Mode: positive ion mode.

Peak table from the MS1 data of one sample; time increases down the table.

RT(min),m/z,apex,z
14.73,172.991,1.0e1,-
14.73,642.508,7.1e0,-
14.74,186.980,3.3e1,-
14.76,140.992,4.1e1,-
14.76,472.425,1.4e1,-
14.76,187.922,1.3e1,-
14.76,619.432,8.1e0,-
14.78,391.289,1.7e1,-
14.78,128.030,1.1e1,-
14.79,114.962,1.1e1,-
14.81,113.014,8.1e0,-
14.81,119.961,6.1e0,-
14.83,147.932,3.4e1,-
14.86,177.054,8.1e0,-
14.86,339.356,6.1e0,-
14.88,526.420,3.5e1,-
14.88,183.965,1.6e1,-
14.88,109.100,5.3e0,-
14.90,482.402,2.8e1,-
14.90,106.911,1.2e1,-
14.90,335.279,9.1e0,-
14.91,702.522,1.8e1,-
14.91,141.989,1.8e1,-
14.91,281.051,1.4e1,-
14.93,172.985,1.2e1,-
14.93,510.407,1.1e1,-
14.93,352.169,7.1e0,-
14.95,715.186,1.8e1,-
14.95,102.507,1.5e1,-
14.95,100.961,1.4e1,-
14.95,108.904,1.1e1,-
14.96,337.275,4.1e1,-
14.98,658.497,3.1e1,-
14.98,144.977,1.2e1,-
14.98,584.469,1.0e1,-
14.98,269.166,5.1e0,-
15.00,244.887,2.4e1,-
15.00,391.282,2.3e1,-
15.00,270.282,1.8e1,-
15.00,102.087,1.6e1,-
